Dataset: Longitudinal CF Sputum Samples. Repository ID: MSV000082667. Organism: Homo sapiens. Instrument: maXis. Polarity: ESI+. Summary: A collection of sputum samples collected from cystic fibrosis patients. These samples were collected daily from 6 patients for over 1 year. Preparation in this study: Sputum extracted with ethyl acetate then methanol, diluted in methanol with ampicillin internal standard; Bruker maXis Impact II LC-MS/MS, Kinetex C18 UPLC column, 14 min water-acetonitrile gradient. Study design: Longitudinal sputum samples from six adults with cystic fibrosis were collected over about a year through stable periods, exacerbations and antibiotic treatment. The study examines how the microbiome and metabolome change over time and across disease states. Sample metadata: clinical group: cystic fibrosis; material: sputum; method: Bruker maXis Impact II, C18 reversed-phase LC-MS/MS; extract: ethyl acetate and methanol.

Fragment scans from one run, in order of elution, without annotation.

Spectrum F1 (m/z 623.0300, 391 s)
623.0309:10000
603.0013:1393
574.1241:1015
558.0144:2570
549.6838:987
540.7517:1272
540.0613:960
539.9999:5058
510.2410:1244
498.6726:960
493.8427:1298
477.9854:1799
427.2453:1502
413.9884:1569
398.9913:1163
391.9767:1231
385.0599:960
333.9479:1461
328.0370:1515
298.0047:1069
289.9464:1096
268.9898:1001
268.0659:1231
168.0009:1177
153.1331:1231
125.9985:960
125.0224:1096
101.0663:1313

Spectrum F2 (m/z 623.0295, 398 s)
623.0347:10000
558.0081:1679
540.0079:7700
514.7885:1563
496.0189:2065
478.9820:1949
477.9771:2586
475.9988:2799
455.9821:2547
435.9856:1467
421.7752:1718
419.7661:1524
413.9755:2257
404.9685:1563
399.9094:1872
353.1560:1467
323.2715:1640
322.2691:4862
295.1111:1872
294.3341:1563
282.9229:1853
282.8799:1756
282.2807:2779
267.2859:1621
263.1397:1987
222.0193:1486
186.0858:1601
138.0536:1543

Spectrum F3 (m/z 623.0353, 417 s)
623.0325:10000
620.3251:2415
619.4529:2016
619.3183:2207
582.7778:1793
566.6451:1431
558.0222:2982
541.0023:2620
540.0115:6484
515.1614:1672
477.9933:5897
475.9874:1621
459.2462:1466
415.9778:1931
413.9686:2327
393.9697:2465
383.2515:1466
376.0115:1466
369.1752:1948
363.6859:1552
361.9817:1500
342.7028:1500
325.2041:1535
293.0183:1913
282.2903:1483
277.1590:1604
267.9980:2154
130.0868:1466

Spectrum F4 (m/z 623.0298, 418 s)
623.0322:10000
621.3016:3383
604.3147:1400
558.0211:6430
541.0211:1616
540.0014:7580
505.7840:2349
477.9864:2265
475.9913:4000
455.9844:4367
402.7694:1350
395.9684:1466
393.9627:3366
372.9561:1616
336.1704:1533
334.9308:1633
331.9709:1383
291.9730:1700
267.2665:1432
250.9123:1633
249.1027:2016
246.9832:1316
223.0260:1650
219.1184:1633
197.1922:1616
195.0955:1533
184.0698:1683
109.0984:1582

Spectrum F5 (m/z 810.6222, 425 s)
808.5799:206
807.5506:224
749.5051:286
725.5012:218
644.2363:214
630.5611:358
629.5527:1132
628.5316:288
627.5352:950
625.5166:204
607.5693:189
605.5451:428
496.3170:251
472.3480:187
460.3179:218
452.2616:202
409.9799:193
361.2759:189
341.3076:309
337.2759:245
226.1181:202
207.9985:2170
203.1758:230
185.0847:309
184.0731:10000
164.1531:237
124.9997:208
86.0995:274

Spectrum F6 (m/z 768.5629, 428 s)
768.5538:1067
766.5917:513
723.4871:391
710.5369:396
630.5609:569
629.5441:1581
628.5433:1184
627.5302:833
626.5626:442
625.5373:660
577.5324:579
504.3472:396
461.2498:447
422.0637:412
389.3069:422
379.2765:406
366.1397:518
361.2662:549
335.2579:513
325.1822:386
256.0767:478
231.1106:437
186.0742:752
184.0738:10000
165.1752:671
151.1573:391
144.0624:457
120.9649:554

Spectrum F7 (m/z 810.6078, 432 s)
808.5834:316
697.2635:156
667.4097:189
629.5479:1246
628.5311:273
627.5313:558
625.5266:276
613.5097:181
605.5479:554
603.5414:176
598.6168:169
563.6256:164
504.3543:154
341.3040:253
339.2914:737
337.2729:795
291.2274:244
265.2616:296
263.2343:182
219.1213:179
208.9992:199
207.9979:2917
203.1882:194
185.0770:427
184.0728:10000
133.0882:199
131.0686:253
125.1300:194

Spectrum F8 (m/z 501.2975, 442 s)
495.2329:367
493.6981:310
486.2927:287
480.2707:409
477.2245:294
462.2689:972
461.4798:402
461.3574:287
461.2596:10000
443.2542:865
415.2562:291
412.9433:325
403.0370:363
402.7425:367
385.1549:375
381.2972:329
362.3011:348
361.2772:685
341.3062:1606
337.2083:317
335.1573:363
329.1139:337
326.2898:306
263.2492:367
203.1759:436
198.0577:352
159.1190:390
139.0691:367

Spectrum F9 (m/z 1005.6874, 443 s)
990.4330:674
964.7495:1011
906.5211:718
895.1497:718
820.5417:780
797.6107:771
785.0600:665
776.3929:620
756.5468:718
742.4356:762
647.3535:656
642.9438:736
589.5496:718
547.3546:656
526.3765:833
526.2897:1028
525.6789:656
525.3714:4050
524.3700:10000
507.3642:789
504.2981:665
503.7459:869
387.1951:612
366.1512:692
300.2883:771
247.1110:727
184.0754:1188
104.1058:1329

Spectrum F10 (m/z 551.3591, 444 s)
551.3510:6162
526.2623:383
505.0204:331
489.2907:488
428.2664:621
415.0948:476
408.8336:331
398.2439:378
385.1790:383
379.2811:674
339.2091:343
337.0969:343
321.1349:389
315.0164:610
312.1498:453
295.0966:662
284.0926:459
283.1564:581
255.0854:517
213.0044:395
188.0668:493
184.1111:558
184.0752:10000
125.0066:656

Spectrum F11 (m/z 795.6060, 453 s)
795.6086:658
735.5198:296
656.5626:385
655.5643:562
648.4892:245
623.8188:324
608.5596:587
607.5563:3062
606.5543:2502
605.5474:754
556.5256:283
513.0931:354
491.1684:273
459.0942:255
354.2859:326
353.2866:493
352.2889:319
341.3039:293
204.0840:276
195.0007:248
185.0766:493
184.0727:10000
151.1494:298
149.1299:240
146.9830:465
110.1077:273
95.0843:483
86.0918:273

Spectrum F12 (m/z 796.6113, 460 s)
796.6138:2737
794.6061:6030
794.5079:443
792.5922:721
658.5708:537
657.5551:439
656.5679:1115
655.5651:1097
653.5474:1039
617.3039:448
613.5327:479
609.5508:466
608.5786:1267
607.5673:2664
606.5427:551
605.5502:1281
603.5389:672
537.2979:443
535.3929:385
506.0101:403
404.1014:390
363.2822:412
339.2841:645
274.0852:479
205.0965:488
185.0833:887
184.0733:10000
167.0377:439

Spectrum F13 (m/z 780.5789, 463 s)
780.5720:567
735.5300:494
724.5278:523
641.5803:978
640.5689:707
639.5688:818
638.5628:731
637.5751:654
606.5497:789
599.4930:615
577.5104:571
576.5234:528
389.3017:1836
388.3134:581
385.2737:571
361.2665:1531
341.2943:1129
339.2850:615
337.2958:1041
337.2699:533
332.6543:688
302.0291:567
184.0726:10000
147.1161:881
145.9954:591
134.1039:537
95.0843:518
93.0702:513

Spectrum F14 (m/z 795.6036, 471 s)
795.5977:182
750.5359:140
737.5390:252
735.5334:201
657.5676:168
656.5608:287
655.5649:656
653.5525:281
608.5770:233
607.5567:1289
606.5499:2122
605.5401:369
604.5432:141
603.5420:244
589.5702:140
508.3875:153
354.2907:139
353.2856:176
339.2935:272
267.2650:144
204.0849:182
195.0032:366
185.0773:815
184.0729:10000
183.9922:140
164.0178:160
149.1337:258
97.0998:225

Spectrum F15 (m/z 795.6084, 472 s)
795.6169:600
793.6111:307
788.6252:183
736.5325:456
735.5314:310
656.5732:266
655.5789:469
653.5468:662
612.5001:204
608.5676:359
607.5636:923
606.6196:166
606.5486:1615
605.5386:608
604.5445:231
603.5513:245
372.6739:189
365.9806:184
361.2845:241
359.3068:251
250.2548:201
204.0891:186
185.0794:570
184.0729:10000
173.0170:179
109.1002:171
94.0741:246
86.0970:228

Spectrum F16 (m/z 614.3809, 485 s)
612.8157:494
577.5184:494
521.5099:3977
520.5070:4475
503.5013:1310
502.4961:2264
477.3961:502
367.1819:406
367.1436:1050
366.1424:1711
282.2776:1687
277.2129:398
265.2698:2109
264.2669:10000
252.2660:373
247.2387:360
226.1503:377
205.0932:870
204.0875:2378
187.0768:364
186.0734:4504
169.0669:423
168.0647:5254
139.0582:649
138.0547:7666
126.0551:406
97.0293:615
85.0290:389

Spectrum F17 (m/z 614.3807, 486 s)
521.5063:2009
520.5082:3416
505.5122:211
504.5086:684
503.4988:1146
502.4960:1779
490.5103:413
367.1440:577
366.1364:2393
283.2836:344
282.2766:698
265.2715:1560
264.2688:7109
256.2514:270
253.2743:346
252.2632:561
229.1543:274
205.0889:497
204.0838:2703
186.0764:3154
169.0733:270
168.0653:4348
145.0688:264
144.0635:1003
139.0580:764
138.0545:10000
126.0537:776
96.0449:270

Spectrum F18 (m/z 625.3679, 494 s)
623.0299:3660
622.0264:10000
621.8306:725
617.3622:742
616.3568:2021
565.2568:839
521.5197:758
520.4937:978
502.4856:1809
453.2683:693
439.3410:2250
388.1078:839
366.1329:2739
365.0907:734
341.3011:2086
340.3192:938
274.0846:831
265.2731:668
264.2682:3911
262.0767:742
249.1496:807
233.1371:644
197.0425:823
184.0534:709
168.0617:734
138.0528:2405
121.1035:790
105.0656:905

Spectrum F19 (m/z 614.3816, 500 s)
523.5206:265
522.5311:229
521.5118:1549
520.5087:5469
504.5081:539
503.5051:773
502.4972:3135
490.4922:619
367.1434:341
366.1353:2522
282.2785:848
265.2708:1702
264.2677:9170
252.2665:640
205.0942:368
204.0858:4426
188.0802:208
187.0807:290
186.0755:2018
169.0699:536
168.0652:5659
144.0646:1164
139.0579:641
138.0542:10000
126.0539:1084
98.0603:240
97.0271:294
96.0439:220

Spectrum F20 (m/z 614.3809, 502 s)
522.5154:311
521.5095:2141
520.5074:5737
504.5123:807
503.4955:569
502.4964:1941
490.4972:588
367.1454:764
366.1375:3384
282.2777:1512
265.2714:1644
264.2683:8564
256.2648:228
253.2725:291
252.2697:597
205.0913:572
204.0866:4729
187.0761:206
186.0758:2686
169.0668:361
168.0650:3926
144.0645:865
140.0641:216
139.0571:563
138.0544:10000
126.0535:1124
98.0572:215
96.0595:206

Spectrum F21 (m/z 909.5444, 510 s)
909.5447:4121
907.5236:1306
906.7044:595
856.5195:595
844.6203:804
792.9203:704
789.6101:628
673.2653:653
653.5762:628
652.5143:745
651.5306:1064
650.5246:988
649.5175:1039
630.5507:1005
629.5436:2052
628.5358:1147
627.5338:1432
566.5745:779
518.2952:595
339.2858:829
284.0251:628
283.0182:10000
253.1359:603
241.1413:628
215.1434:620
215.1195:754
185.0852:611
184.0728:7046

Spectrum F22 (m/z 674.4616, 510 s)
583.3691:615
545.3213:1647
528.3414:622
528.2968:1442
527.2955:1674
493.4449:781
490.2471:1620
489.2506:2440
472.2417:873
471.2368:4617
434.1888:1567
433.1836:3738
417.1759:767
416.1899:635
415.1794:3286
380.2542:787
324.1945:3201
323.1866:10000
268.1223:1277
267.1219:9995
219.1665:867
184.1059:760
184.0729:3328
164.9981:648
163.1120:1250
149.0588:695
138.0573:641
126.0589:655

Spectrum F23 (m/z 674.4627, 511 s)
671.4473:528
545.3098:1088
528.3085:1244
527.3044:3630
490.2491:668
489.2484:3101
471.2418:3323
435.1855:916
434.1949:1099
433.2343:1309
433.1837:6426
416.1740:630
415.1706:4302
380.2567:571
379.2473:646
324.1870:2590
323.1834:10000
285.1312:571
268.1251:2477
267.2319:539
267.1216:8511
220.1836:614
219.1739:1664
192.0394:609
184.0737:3340
164.1227:738
163.1117:679
149.0586:748

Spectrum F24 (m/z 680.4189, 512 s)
680.4168:8752
678.4568:942
678.3981:903
677.4153:1428
552.3495:1069
551.3151:1224
538.5055:1098
537.5079:932
530.2967:894
496.2604:719
494.4094:971
371.2604:767
343.2125:777
337.1979:1515
332.1929:1117
324.2161:728
322.1326:787
285.1416:748
277.1842:777
243.1507:1010
233.0803:699
221.1839:923
185.0743:2420
184.0735:10000
165.0943:796
141.0844:835
125.0016:923
117.0676:777

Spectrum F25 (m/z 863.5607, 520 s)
860.5280:527
844.6148:558
807.6064:473
796.5170:490
795.6057:473
606.5535:2010
605.5480:5293
604.6797:490
604.5356:3335
603.5314:10000
602.5187:585
601.5168:1378
599.5563:527
589.5505:473
343.1994:713
339.2802:463
283.0195:931
267.2722:490
264.2713:974
263.2362:766
185.0750:617
184.0713:3682
164.1093:617
153.0981:527
138.0509:463
135.1138:479
111.1212:713
97.0622:473

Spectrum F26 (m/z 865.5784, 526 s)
801.5124:948
719.5359:815
680.5703:599
606.6959:624
606.6239:782
606.5558:6147
605.5505:7788
605.3602:740
604.5477:2371
603.5304:10000
601.5143:765
520.5022:690
504.3221:624
493.3767:757
368.3170:591
366.1399:649
340.3006:857
286.0046:699
282.0679:707
265.2476:1506
264.2619:765
261.0444:657
259.1536:832
207.0643:749
184.0720:4568
181.0634:665
109.0984:790
86.0989:832

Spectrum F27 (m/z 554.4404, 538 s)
554.4340:2729
552.2823:481
380.4107:424
379.4140:395
366.3319:1185
360.2570:464
342.2600:384
341.3223:435
340.3195:10000
293.1754:452
291.1537:429
284.2622:887
283.2720:1088
266.0169:406
265.2676:870
264.2673:2043
256.1614:458
250.2466:384
249.1075:418
216.0643:739
203.1118:389
179.1019:561
173.0214:378
163.0670:509
123.1193:406
115.0419:372
95.0824:647
92.0547:527

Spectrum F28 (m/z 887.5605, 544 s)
887.5518:1144
880.5257:832
854.5134:728
742.5713:719
704.5358:615
630.5422:1378
629.5442:3372
628.5441:3103
627.5341:10000
605.5681:693
540.2604:685
512.3189:667
361.2859:762
345.2761:650
344.4066:745
342.3116:979
341.3077:4028
339.2948:710
287.2343:615
283.0182:4150
279.1182:615
271.1379:702
203.1829:762
185.0807:1109
184.0748:3752
181.1816:840
117.0921:702
112.1172:1074

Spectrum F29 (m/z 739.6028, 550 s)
736.5714:150
735.5651:123
684.5071:146
683.4992:950
603.5279:158
601.5221:170
560.4922:112
559.4692:131
537.5512:165
537.5237:119
537.4870:143
502.3239:128
480.3442:141
382.3094:108
381.2983:1261
379.2812:114
362.2669:108
361.2736:362
337.2717:119
186.0748:438
185.0759:584
184.1364:103
184.0733:10000
146.9832:388
124.9974:198

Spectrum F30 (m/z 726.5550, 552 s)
726.5557:1772
668.4887:812
667.4850:3113
666.4810:8867
589.5549:306
587.5402:349
585.5197:643
544.5030:586
543.4937:2964
542.4904:10000
520.5024:544
392.2921:571
390.2740:457
365.3022:332
363.2857:311
361.2724:700
340.2925:453
339.2874:2124
338.2760:827
337.2737:3845
307.2950:402
279.2640:469
186.0793:456
185.0779:501
184.0740:2256
146.9825:1753
121.1000:393
86.0954:342

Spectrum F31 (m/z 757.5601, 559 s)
757.5586:760
754.5671:292
725.5590:130
698.4775:111
697.4761:294
617.5840:185
616.5645:127
615.5645:319
614.5588:613
613.5518:944
612.5414:161
573.4782:114
486.2921:111
393.2999:143
392.2903:234
364.2900:191
363.2851:749
362.2756:243
361.2698:126
340.2883:154
339.2869:226
337.2762:250
185.0759:370
184.0730:10000

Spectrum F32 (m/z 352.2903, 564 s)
324.3222:487
293.2113:361
266.2781:414
265.2729:1351
264.2683:6875
256.2614:393
186.0717:398
184.0727:10000
125.0006:2430
94.0704:645
93.0688:377
83.0874:592
82.0633:456

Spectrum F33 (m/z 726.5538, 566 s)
726.5605:1505
669.4962:391
668.4839:881
667.4854:3271
666.4814:8271
589.5547:422
583.5082:470
544.4930:625
543.4921:4507
542.4899:10000
520.5101:498
392.2966:363
365.3120:342
364.2641:1108
363.2871:569
362.2757:807
361.2724:3044
339.2855:1456
338.2763:552
337.2727:4524
307.2988:417
266.2842:372
203.1788:793
185.0790:771
184.0750:1783
146.9824:2058
133.1022:329
86.0963:496

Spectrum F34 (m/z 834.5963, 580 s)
834.5963:558
832.5876:1016
817.5914:289
816.5797:1339
776.5919:402
775.5721:244
775.5162:268
773.4948:439
652.6185:240
651.5326:563
650.5130:286
649.5079:378
494.4795:261
493.4806:1930
492.4781:5337
476.4845:317
474.4637:912
462.4633:307
282.2798:346
265.2668:274
264.2677:2306
254.2457:591
237.2414:352
236.2354:3479
224.2391:252
185.0749:1031
184.0732:10000
146.9807:560

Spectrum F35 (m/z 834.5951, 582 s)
834.5981:1277
832.5785:644
818.5886:341
817.5839:812
816.5815:1735
776.5820:311
775.5374:322
774.5683:314
773.5010:466
651.5381:317
649.5073:809
494.4906:417
493.4810:3025
492.4768:7700
476.4661:314
475.4682:795
474.4701:1461
462.4629:353
361.2747:686
265.2709:772
264.2690:2435
254.2447:654
237.2412:487
236.2386:4136
224.2372:508
185.0765:498
184.0726:10000
146.9803:625

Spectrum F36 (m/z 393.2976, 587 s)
393.2950:1180
263.1836:696
231.9697:526
229.9426:586
227.1303:569
209.1588:628
171.0139:1146
167.0338:611
150.0241:1205
149.8113:560
149.0636:721
149.0238:10000
130.0261:637
95.0858:730

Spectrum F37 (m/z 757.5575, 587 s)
757.5567:1018
755.5593:140
754.5609:286
753.5516:118
725.5594:185
699.4802:116
698.4868:195
697.4767:264
618.5775:151
617.5864:301
616.5747:233
615.5626:498
614.5562:676
613.5541:731
393.2990:160
392.2933:164
391.3170:123
364.2923:272
363.2903:508
362.2749:267
361.2747:495
340.2919:141
339.2900:229
338.2729:200
337.2729:594
185.0760:255
184.0733:10000
86.0961:114

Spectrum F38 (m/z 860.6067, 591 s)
860.6172:807
858.5925:1476
843.6434:680
843.5981:1166
842.5996:2610
801.5382:552
799.5186:1087
793.6451:565
727.5673:601
676.5335:674
675.5294:668
674.5125:571
603.5431:747
520.5021:1323
519.4919:2739
518.4892:8706
501.4789:1147
500.4803:966
488.4825:826
474.3773:558
431.3392:547
280.2652:1154
272.2596:577
264.2651:807
262.2518:10000
250.2507:856
184.1199:1560
184.0716:9106

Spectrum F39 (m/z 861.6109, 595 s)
859.6103:1202
859.5613:1237
858.5945:1246
843.6182:798
842.5941:1105
800.5583:763
800.5143:939
799.5576:798
799.5090:1614
797.4833:807
794.6124:772
735.4925:859
675.5312:974
603.5406:939
548.4311:833
520.4921:807
519.4989:1614
518.4897:3369
500.4823:1578
265.2662:939
264.2778:1000
262.2549:2430
255.1199:719
187.0801:789
185.0812:939
184.0751:10000
149.1364:930
121.1073:1035

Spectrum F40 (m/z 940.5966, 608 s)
940.5986:10000
938.4682:359
937.5541:477
926.6757:302
922.7818:279
870.5915:335
843.5380:288
807.5233:283
792.6087:430
770.6224:354
756.5660:326
750.4254:463
733.4114:396
639.3021:330
638.2897:482
603.5793:274
602.5664:434
529.2930:463
528.3036:821
472.2437:448
417.2102:321
415.1810:359
405.2286:401
277.2196:335
238.0730:302
219.2088:316
179.1027:373

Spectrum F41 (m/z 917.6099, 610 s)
805.4510:3320
799.6426:2578
787.6037:3008
786.5908:2461
694.3719:2734
693.3675:2617
677.3723:2578
594.3989:2773
582.2411:4453
564.5405:2344
527.3032:3711
472.2212:2344
471.2585:4258
415.1806:10000
298.1416:2344
259.1688:3672
184.0770:7031
161.0915:2617
136.1232:2812

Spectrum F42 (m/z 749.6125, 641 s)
749.6170:136
747.6124:192
746.6010:335
703.4615:164
611.5328:143
605.5467:314
392.2949:188
390.2708:182
389.3056:161
387.2871:215
362.2725:218
361.2715:1221
186.0775:265
185.0747:1340
184.0724:10000

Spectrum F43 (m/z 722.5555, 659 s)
722.5540:7070
720.5884:800
719.5719:142
666.4662:160
542.5002:160
364.2645:185
362.2772:266
361.2731:434
337.2719:115
279.2594:113
186.0770:221
185.0763:902
184.0730:10000
133.1007:103
124.9985:114

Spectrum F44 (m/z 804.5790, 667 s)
802.6600:956
801.6493:433
800.6494:686
794.5964:327
763.6249:404
761.5379:351
760.5383:400
749.4983:1426
748.5035:670
747.5010:997
745.4637:445
667.5837:331
639.5740:359
625.5087:2986
624.5074:1025
623.5004:2026
621.5002:682
603.5301:1033
601.5143:723
467.2627:339
361.2642:1066
335.3301:356
189.1735:347
185.0927:539
184.0730:10000
164.9922:531
146.9807:2218
104.1067:339

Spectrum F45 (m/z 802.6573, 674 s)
802.6542:491
800.6406:447
800.5299:254
799.6410:529
798.6193:436
795.5954:316
783.5725:339
757.4836:213
756.5047:216
752.4719:222
751.4772:219
747.4935:1410
746.4980:424
722.4869:213
623.5094:637
621.4752:243
615.5276:383
601.5247:310
491.2716:254
464.2215:345
387.2993:392
186.0762:281
185.0751:857
184.1221:222
184.0731:10000
182.0159:246
147.9866:228
146.9804:813

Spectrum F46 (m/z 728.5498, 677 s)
670.5209:249
669.5069:226
669.4482:389
668.5090:388
589.5472:202
588.5355:251
587.5291:293
550.5361:257
546.4599:184
545.4481:517
544.5142:229
543.4915:291
524.4757:302
523.5302:247
523.4639:579
439.2985:204
362.2905:300
339.2875:547
337.2737:1063
307.2925:191
306.2845:195
263.2358:197
184.0729:10000
148.9849:186
147.9846:182
146.9810:1257
135.1243:207
81.0701:180

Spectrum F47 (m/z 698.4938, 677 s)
698.4999:621
695.6608:466
695.4733:548
694.6261:523
561.5087:564
515.5601:507
514.4711:785
369.3379:580
361.2299:818
359.2086:540
339.2911:703
331.2040:736
311.2936:1292
298.2366:548
283.2782:948
265.1437:605
252.2653:809
184.0728:10000
119.0844:1652

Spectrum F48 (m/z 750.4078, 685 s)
748.6258:179
748.5305:203
747.6095:208
746.5894:210
712.3837:1399
711.4865:175
711.3785:4890
710.3875:3594
709.5200:136
709.3789:10000
605.5605:225
571.4714:137
549.5527:133
466.3322:157
464.3103:136
393.2998:133
392.2958:311
389.3028:380
364.2616:176
362.2841:259
361.2744:1176
330.2753:145
185.0785:836
184.0732:8335
163.1481:175
146.9828:171
133.1014:231
121.1031:148

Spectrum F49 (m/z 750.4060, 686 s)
748.5932:168
746.6118:144
713.3867:289
712.4885:132
712.3840:1851
711.3800:4612
710.3820:5117
709.4869:331
709.3812:10000
707.4916:223
695.4625:206
611.5369:287
609.5250:177
571.4676:238
549.4738:135
390.2786:137
389.3023:615
364.2654:193
362.2772:213
361.2749:1307
307.3000:155
185.0792:441
184.0739:5952
164.0078:330
146.9823:382
125.0009:192
119.0855:168
97.0621:154

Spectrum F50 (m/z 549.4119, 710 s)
549.4062:10000
547.4911:2561
547.3353:2463
546.4802:4756
546.3372:1464
493.4835:1781
415.3174:1415
405.3105:1415
383.3189:2585
356.2791:1512
355.2837:4609
327.2596:1975
279.1506:1586
260.2507:1586
184.0656:1464
150.1219:1975
123.0467:3538
119.0848:1854
107.0844:1635

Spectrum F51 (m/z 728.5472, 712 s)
725.5305:786
670.4517:441
669.4425:837
668.4955:512
667.6097:406
666.4728:421
589.5480:634
587.5406:939
585.5246:660
563.5330:508
544.4998:624
524.4935:411
506.4105:497
363.2810:411
339.2899:2678
338.2832:649
337.3794:441
337.2725:1796
263.2720:457
231.2155:446
187.1703:462
184.0733:10000
164.1568:502
149.1289:421
146.9821:1187
144.1280:497
133.1096:528
98.9847:578
